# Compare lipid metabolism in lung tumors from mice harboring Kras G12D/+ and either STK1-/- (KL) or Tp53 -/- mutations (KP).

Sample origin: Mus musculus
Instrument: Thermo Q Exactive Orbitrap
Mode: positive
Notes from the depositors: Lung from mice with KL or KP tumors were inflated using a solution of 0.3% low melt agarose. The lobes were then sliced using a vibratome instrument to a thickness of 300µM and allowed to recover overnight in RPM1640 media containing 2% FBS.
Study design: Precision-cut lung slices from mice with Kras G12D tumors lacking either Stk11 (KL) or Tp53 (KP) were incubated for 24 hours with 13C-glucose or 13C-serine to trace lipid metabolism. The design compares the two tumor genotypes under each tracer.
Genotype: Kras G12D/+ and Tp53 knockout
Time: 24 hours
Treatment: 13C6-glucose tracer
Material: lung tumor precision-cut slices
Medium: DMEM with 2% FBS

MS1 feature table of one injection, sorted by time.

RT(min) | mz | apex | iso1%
1.43 | 613.159 | 9.5e5 | 30
1.45 | 307.083 | 8.6e5 | 31
1.50 | 345.087 | 1.2e6 | 20
1.51 | 540.205 | 1.3e6 | 12
1.51 | 537.195 | 1.2e6 | 17
1.51 | 515.213 | 9.4e5 | 18
1.51 | 518.223 | 9.3e5 | 16
1.53 | 262.127 | 7.0e5 | -
1.56 | 356.248 | 7.8e5 | 15
1.61 | 396.009 | 7.5e5 | 14
1.62 | 254.824 | 1.6e6 | -
1.63 | 256.821 | 2.3e6 | -
1.63 | 453.967 | 7.1e5 | -
1.64 | 338.050 | 2.7e6 | 9
1.64 | 430.696 | 1.2e6 | -
1.64 | 314.779 | 9.5e5 | -
1.64 | 488.655 | 7.3e5 | -
1.64 | 370.741 | 6.9e5 | -
1.64 | 341.060 | 1.4e6 | -
1.64 | 372.738 | 1.2e6 | -
1.64 | 432.693 | 1.2e6 | -
1.64 | 490.652 | 7.9e5 | -
1.64 | 268.104 | 7.7e5 | -
1.65 | 258.817 | 1.2e6 | -
1.65 | 374.735 | 1.1e6 | -
1.65 | 270.797 | 8.5e5 | -
1.66 | 272.794 | 1.0e6 | -
1.66 | 390.709 | 7.2e5 | -
1.67 | 388.712 | 8.6e5 | -
1.67 | 446.670 | 7.7e5 | -
1.67 | 506.626 | 7.1e5 | -
1.68 | 448.667 | 8.3e5 | -
1.69 | 261.130 | 1.8e6 | 11
1.70 | 277.975 | 1.5e6 | -
1.70 | 384.915 | 1.3e6 | -
1.71 | 254.983 | 1.2e6 | -
1.71 | 393.083 | 1.1e6 | -
1.71 | 444.871 | 1.1e6 | -
1.71 | 386.912 | 9.5e5 | -
1.71 | 630.925 | 9.4e5 | -
1.71 | 420.827 | 8.3e5 | -
1.71 | 630.032 | 6.7e5 | -
1.72 | 418.989 | 7.8e5 | -
1.73 | 572.966 | 2.7e6 | 15
1.73 | 466.025 | 1.3e6 | -
1.73 | 442.874 | 1.1e6 | -
1.73 | 712.928 | 7.0e5 | -
1.73 | 523.984 | 6.7e5 | -
1.74 | 302.019 | 6.4e6 | 5
1.74 | 408.960 | 4.5e6 | 10
1.74 | 679.014 | 2.0e6 | -
1.74 | 468.916 | 1.3e6 | -
1.74 | 548.029 | 1.2e6 | -
1.74 | 550.919 | 8.3e5 | -
1.74 | 526.874 | 7.4e5 | -
1.74 | 352.005 | 6.9e5 | -
1.74 | 305.157 | 6.9e5 | -
1.75 | 490.963 | 4.6e6 | -
1.75 | 262.925 | 2.7e6 | -
1.75 | 654.969 | 1.6e6 | 18
1.75 | 548.922 | 1.4e6 | -
1.75 | 736.972 | 1.0e6 | 18
1.76 | 588.940 | 1.2e6 | -
1.76 | 426.931 | 8.3e5 | -
1.77 | 317.993 | 2.2e6 | -
1.77 | 326.957 | 1.3e6 | -
1.77 | 482.893 | 1.3e6 | -
1.77 | 400.889 | 9.3e5 | -
1.77 | 298.072 | 9.0e5 | -
1.77 | 574.963 | 9.0e5 | -
1.77 | 458.848 | 8.7e5 | -
1.77 | 524.877 | 7.1e5 | -
1.77 | 597.011 | 5.5e6 | -
1.77 | 301.074 | 2.6e6 | -
1.77 | 466.919 | 2.1e6 | -
1.77 | 300.079 | 2.0e6 | -
1.77 | 492.960 | 1.5e6 | -
1.77 | 538.198 | 1.2e6 | -
1.77 | 460.845 | 9.0e5 | -
1.77 | 670.943 | 7.5e5 | -
1.77 | 299.009 | 6.8e5 | -
1.78 | 398.126 | 1.6e6 | -
1.78 | 284.009 | 1.1e6 | -
1.78 | 508.934 | 9.5e5 | -
1.78 | 293.949 | 8.8e5 | -
1.79 | 424.934 | 2.3e6 | 10
1.79 | 277.105 | 8.8e5 | -
1.79 | 694.988 | 8.2e5 | 20
1.79 | 402.886 | 7.2e5 | -
1.80 | 598.014 | 8.2e5 | -
1.81 | 506.937 | 2.1e6 | 14
1.81 | 448.143 | 1.9e6 | 12
1.81 | 301.035 | 1.1e6 | -
1.81 | 484.890 | 9.1e5 | -
1.81 | 564.896 | 7.9e5 | -
1.81 | 342.931 | 7.6e5 | -
1.81 | 355.046 | 7.4e5 | -
1.82 | 260.928 | 7.3e6 | -
1.82 | 448.978 | 6.3e6 | -
1.82 | 365.105 | 4.0e6 | -
1.82 | 395.116 | 3.5e6 | 10
1.82 | 276.902 | 2.1e6 | -
1.82 | 394.132 | 1.9e6 | -
1.82 | 340.072 | 1.7e6 | -
1.82 | 419.153 | 1.3e6 | 16
1.82 | 553.169 | 1.2e6 | 20
1.82 | 377.106 | 1.1e6 | -
1.82 | 397.142 | 9.8e5 | -
1.82 | 278.899 | 8.8e5 | -
1.82 | 397.171 | 8.0e5 | -
1.83 | 540.205 | 7.5e6 | 13
1.83 | 537.195 | 6.9e6 | -
1.83 | 543.215 | 1.9e6 | 14
1.83 | 411.089 | 1.2e6 | -
1.83 | 451.153 | 1.1e6 | -
1.83 | 444.098 | 9.8e5 | -
1.83 | 422.163 | 6.9e5 | -
1.83 | 464.117 | 6.7e5 | -
1.84 | 433.168 | 9.7e5 | 20
1.84 | 530.982 | 4.2e6 | 14
1.84 | 378.069 | 1.7e6 | -
1.84 | 382.949 | 1.0e6 | -
1.84 | 546.955 | 8.9e5 | -
1.85 | 326.056 | 1.6e6 | -
1.86 | 362.095 | 6.9e6 | -
1.87 | 612.985 | 1.9e6 | -
1.87 | 302.074 | 1.8e6 | -
1.87 | 298.072 | 8.9e5 | -
1.88 | 556.179 | 1.3e6 | -
1.88 | 464.952 | 1.2e6 | -
1.88 | 449.982 | 6.7e5 | -
1.89 | 366.975 | 4.3e6 | -
1.89 | 381.079 | 1.0e6 | -
1.91 | 305.084 | 1.0e6 | -
1.91 | 310.040 | 9.5e5 | -
1.91 | 363.098 | 7.2e5 | -
1.91 | 300.946 | 2.6e6 | -
1.96 | 311.089 | 1.0e6 | -
1.96 | 531.002 | 8.0e5 | -
2.06 | 292.960 | 9.2e5 | -
2.14 | 357.131 | 8.7e5 | -
2.46 | 344.985 | 6.8e5 | -
3.38 | 372.101 | 9.3e5 | -
3.76 | 334.186 | 9.3e5 | 16
3.97 | 266.173 | 1.1e6 | -
4.24 | 287.244 | 1.1e6 | -
4.28 | 336.202 | 1.1e6 | 16
4.36 | 375.214 | 3.6e6 | 21
4.36 | 317.211 | 2.5e6 | 23
4.36 | 335.222 | 2.5e6 | 21
4.36 | 299.201 | 1.2e6 | 22
4.36 | 391.188 | 9.2e5 | 22
4.37 | 370.259 | 8.9e5 | 21
4.37 | 289.251 | 8.5e5 | -
4.38 | 318.191 | 1.3e6 | 16
4.65 | 399.199 | 6.7e5 | 20
4.68 | 403.139 | 1.5e6 | 23
4.74 | 378.212 | 2.9e6 | 17
4.78 | 317.172 | 7.7e5 | 17
4.80 | 282.204 | 3.3e6 | 14
4.81 | 362.217 | 2.3e6 | 18
4.86 | 734.569 | 5.3e6 | 41
4.86 | 732.554 | 3.3e6 | -
4.86 | 341.232 | 7.9e5 | 20
4.88 | 452.249 | 1.8e6 | 19
4.92 | 341.157 | 7.3e5 | 15
4.95 | 516.209 | 2.6e6 | 26
4.96 | 343.188 | 8.2e5 | 16
4.96 | 336.202 | 7.7e5 | 13
4.97 | 279.193 | 7.0e5 | 14
5.00 | 449.149 | 2.0e6 | 18
5.00 | 466.176 | 1.4e6 | 19
5.05 | 387.180 | 2.1e6 | 22
5.06 | 383.168 | 1.5e6 | 17
5.06 | 399.142 | 6.9e5 | 16
5.09 | 373.128 | 1.5e6 | 22
5.15 | 360.274 | 6.7e5 | 18
5.19 | 734.570 | 1.9e6 | 40
5.19 | 732.554 | 9.5e5 | -
5.19 | 706.538 | 8.2e5 | -
5.21 | 263.201 | 1.2e6 | 22
5.22 | 327.008 | 1.9e6 | 10
5.22 | 313.237 | 1.7e6 | 19
5.22 | 269.175 | 7.0e5 | 16
5.39 | 285.243 | 8.2e5 | -
5.40 | 271.227 | 8.0e5 | -
5.42 | 293.209 | 9.7e5 | -
5.46 | 433.331 | 1.6e6 | 28
5.48 | 702.500 | 7.8e5 | 38
5.53 | 297.242 | 1.3e6 | 20
5.56 | 463.164 | 7.5e5 | 20
5.58 | 344.280 | 2.9e6 | 21
5.58 | 734.526 | 9.1e5 | 34
5.59 | 319.224 | 1.3e6 | 21
5.60 | 690.499 | 1.3e6 | 34
5.61 | 387.193 | 3.2e6 | 20
5.61 | 381.251 | 1.9e6 | 17
5.61 | 402.343 | 1.8e6 | 19
5.64 | 279.232 | 4.3e6 | 18
5.64 | 646.473 | 1.6e6 | 33
5.65 | 685.583 | 2.1e6 | 38
5.67 | 311.126 | 1.9e6 | 15
5.67 | 602.447 | 1.6e6 | 32
5.67 | 270.315 | 2.3e6 | 17
5.67 | 289.180 | 9.9e5 | -
5.68 | 594.160 | 6.8e5 | 34
5.70 | 309.206 | 6.8e5 | 22
5.71 | 271.274 | 2.5e6 | 18
5.71 | 558.421 | 2.0e6 | 27
5.73 | 253.216 | 1.7e6 | 18
5.73 | 371.327 | 7.2e5 | 20
5.74 | 388.305 | 2.7e6 | 22
5.74 | 293.209 | 2.2e6 | 15
5.74 | 294.206 | 1.1e6 | 19
5.74 | 288.253 | 1.0e6 | 16
5.75 | 514.395 | 1.9e6 | 27
5.79 | 303.232 | 2.6e6 | 21
5.80 | 470.369 | 1.8e6 | 24
5.80 | 343.226 | 9.4e5 | 33
5.81 | 327.078 | 1.2e6 | 19
5.83 | 279.195 | 7.7e5 | -
5.84 | 426.342 | 1.7e6 | 21
5.85 | 253.214 | 2.1e6 | 15
5.85 | 355.152 | 2.0e6 | 14
5.85 | 328.215 | 1.9e6 | 15
5.86 | 323.267 | 1.8e6 | 17
5.87 | 528.410 | 7.8e5 | 29
5.88 | 394.295 | 6.6e5 | 26
5.89 | 291.195 | 4.3e6 | 21
5.89 | 370.295 | 2.1e6 | 23
5.89 | 382.316 | 1.3e6 | 14
5.89 | 644.494 | 1.2e6 | 35
5.89 | 331.188 | 1.1e6 | 18
5.89 | 748.541 | 1.0e6 | 25
5.89 | 724.451 | 7.8e5 | 32
5.91 | 600.468 | 2.4e6 | 30
5.91 | 680.425 | 1.0e6 | 31
5.92 | 556.442 | 3.6e6 | 32
5.92 | 704.515 | 2.1e6 | 34
5.92 | 297.240 | 2.0e6 | 14
5.92 | 355.284 | 1.6e6 | 21
5.92 | 399.178 | 1.5e6 | 19
5.92 | 636.398 | 1.4e6 | 30
5.92 | 484.384 | 9.2e5 | 27
5.93 | 355.215 | 6.8e6 | 18
5.93 | 292.284 | 4.7e6 | 18
5.93 | 377.197 | 3.6e6 | 17
5.93 | 372.241 | 2.1e6 | 19
5.94 | 512.416 | 6.0e6 | 28
5.94 | 592.372 | 1.8e6 | 28
5.94 | 548.346 | 3.0e6 | 23
5.94 | 321.263 | 1.0e6 | 19
5.94 | 480.271 | 9.3e5 | 19
5.95 | 363.310 | 6.2e6 | 21
5.95 | 421.223 | 5.9e6 | 19
5.95 | 660.489 | 3.3e6 | 37
5.95 | 465.249 | 3.3e6 | 22
5.95 | 429.318 | 2.2e6 | 22
5.95 | 399.241 | 1.7e6 | 16
5.95 | 443.205 | 1.4e6 | 20
5.95 | 407.336 | 1.3e6 | 26
5.95 | 473.345 | 1.2e6 | 23
5.95 | 341.266 | 1.1e6 | 19
5.95 | 443.267 | 7.7e5 | 21
5.95 | 459.179 | 6.8e5 | 21
5.96 | 385.292 | 1.2e6 | 23
5.97 | 440.358 | 8.8e5 | 26
5.97 | 524.297 | 7.7e5 | 23
5.98 | 542.309 | 1.3e6 | 25
5.99 | 509.335 | 1.4e6 | 24
5.99 | 341.305 | 9.3e5 | 22
6.00 | 616.463 | 3.9e6 | 31
6.01 | 437.374 | 1.5e6 | 30
6.01 | 299.258 | 1.2e6 | -
6.01 | 343.154 | 8.6e5 | 19
6.01 | 277.237 | 1.6e6 | 15
6.01 | 396.332 | 7.5e5 | 17
6.02 | 269.248 | 1.5e6 | 19
6.03 | 274.274 | 3.2e6 | 16
6.04 | 288.253 | 1.9e6 | 17
6.04 | 335.165 | 1.2e6 | 17
6.04 | 357.147 | 1.0e6 | -
6.05 | 572.437 | 3.9e6 | 31
6.05 | 414.321 | 1.2e6 | 24
6.05 | 490.293 | 6.7e5 | 26
6.06 | 638.403 | 9.1e5 | 34
6.08 | 440.268 | 1.1e6 | 20
6.10 | 528.411 | 3.8e6 | 29
6.11 | 396.311 | 2.5e6 | 24
6.14 | 546.309 | 3.4e6 | 24
6.14 | 564.319 | 1.3e6 | 22
6.14 | 586.301 | 1.0e6 | 27
6.15 | 484.384 | 3.8e6 | 26
6.15 | 321.240 | 6.9e5 | -
6.16 | 489.298 | 4.2e6 | 22
6.16 | 511.280 | 7.8e5 | 23
6.16 | 291.253 | 7.8e5 | -
6.18 | 355.224 | 1.5e6 | 21
6.21 | 417.336 | 4.3e6 | 29
6.21 | 440.358 | 3.5e6 | 21
6.21 | 421.232 | 9.8e5 | 18
6.22 | 289.154 | 2.0e6 | 12
6.22 | 533.337 | 1.0e6 | 24
6.22 | 655.381 | 7.7e5 | 35
6.23 | 361.222 | 4.8e6 | 19
6.23 | 313.143 | 2.3e6 | 21
6.23 | 383.204 | 1.2e6 | 18
6.23 | 337.273 | 1.2e6 | 24
6.23 | 259.154 | 1.2e6 | 13
6.23 | 335.125 | 9.0e5 | 20
6.24 | 597.303 | 9.2e5 | 28
6.25 | 603.293 | 3.3e6 | 28
6.25 | 476.303 | 2.5e6 | 20
6.25 | 579.293 | 1.5e6 | 26
6.25 | 304.289 | 1.3e6 | 18
6.25 | 498.285 | 1.3e6 | 26
6.25 | 440.282 | 1.1e6 | 23
6.25 | 643.285 | 1.1e6 | 40
6.25 | 606.303 | 8.0e5 | 29
6.26 | 458.292 | 2.8e6 | 19
6.26 | 361.273 | 1.7e6 | 23
6.26 | 621.303 | 1.7e6 | 31
6.26 | 627.293 | 1.4e6 | 34
6.26 | 530.288 | 9.0e5 | 27
6.26 | 385.273 | 7.9e5 | 31
6.26 | 718.531 | 7.6e5 | 42
6.26 | 645.303 | 7.6e5 | 29
6.26 | 552.269 | 7.2e5 | 27
6.28 | 396.332 | 2.6e6 | 18
6.28 | 492.308 | 1.8e6 | 23
6.28 | 440.337 | 1.0e6 | 24
6.28 | 522.282 | 7.8e5 | 27
6.29 | 298.347 | 5.8e6 | 22
6.29 | 546.283 | 2.5e6 | 28
6.29 | 570.282 | 1.2e6 | 33
6.29 | 481.352 | 1.1e6 | 33
6.29 | 568.324 | 7.4e5 | 25
6.29 | 474.309 | 7.0e5 | 25
6.29 | 330.264 | 6.9e5 | 18
6.29 | 483.358 | 6.7e5 | 17
6.29 | 279.159 | 6.7e6 | 17
6.29 | 471.318 | 4.8e6 | 31
6.29 | 301.141 | 3.1e6 | 18
6.29 | 479.345 | 1.1e6 | -
6.29 | 490.290 | 1.0e6 | 26
6.29 | 478.342 | 9.2e5 | -
6.29 | 477.338 | 9.1e5 | -
6.29 | 476.335 | 8.7e5 | -
6.29 | 474.328 | 7.4e5 | -
6.29 | 480.348 | 7.1e5 | -
6.29 | 281.247 | 6.7e5 | -
6.30 | 273.185 | 3.7e6 | 18
6.30 | 335.289 | 6.7e5 | 19
6.32 | 596.356 | 6.2e6 | 29
6.32 | 339.289 | 1.5e6 | 23
6.32 | 674.505 | 1.5e6 | 40
6.33 | 638.403 | 2.3e6 | 30
6.33 | 349.181 | 1.1e6 | -
6.34 | 352.306 | 1.3e6 | 17
6.35 | 335.279 | 1.6e6 | 20
6.35 | 509.287 | 8.6e5 | 29
6.36 | 539.277 | 1.0e6 | 34
6.36 | 557.287 | 9.0e5 | 36
6.36 | 491.277 | 8.0e5 | 29
6.37 | 393.308 | 7.5e6 | 23
6.37 | 630.478 | 2.4e6 | 35
6.37 | 741.646 | 9.3e5 | 41
6.38 | 715.366 | 1.2e6 | 36
6.38 | 455.336 | 6.8e5 | 32
6.39 | 530.288 | 1.7e6 | 30
6.39 | 512.277 | 1.1e6 | 34
6.39 | 632.353 | 8.3e5 | -
6.39 | 552.270 | 8.2e5 | 32
6.40 | 430.375 | 1.4e6 | 23
6.40 | 409.282 | 7.3e5 | 24
6.42 | 586.452 | 3.7e6 | 32
6.42 | 291.253 | 2.4e6 | 16
6.42 | 308.279 | 7.8e5 | 14
6.43 | 446.326 | 1.4e6 | 25
6.43 | 624.386 | 1.1e6 | 31
6.43 | 542.324 | 9.8e5 | -
6.44 | 299.305 | 1.2e6 | 19
6.44 | 355.284 | 7.2e5 | 24
6.46 | 490.290 | 5.9e6 | 23
6.46 | 476.335 | 2.4e6 | -
6.46 | 478.341 | 2.3e6 | -
6.46 | 474.328 | 1.9e6 | -
6.46 | 475.331 | 1.7e6 | -
6.46 | 480.348 | 1.6e6 | -
6.46 | 493.300 | 1.6e6 | 29
6.46 | 483.358 | 1.5e6 | 18
6.46 | 422.326 | 8.2e5 | 29
6.47 | 479.345 | 2.7e6 | -
6.47 | 481.352 | 2.4e6 | 37
6.47 | 477.338 | 2.4e6 | -
6.48 | 313.273 | 2.2e6 | 21
6.48 | 655.315 | 1.8e6 | 37
6.49 | 542.426 | 4.2e6 | 31
6.49 | 573.303 | 4.0e6 | 26
6.49 | 595.285 | 2.3e6 | 25
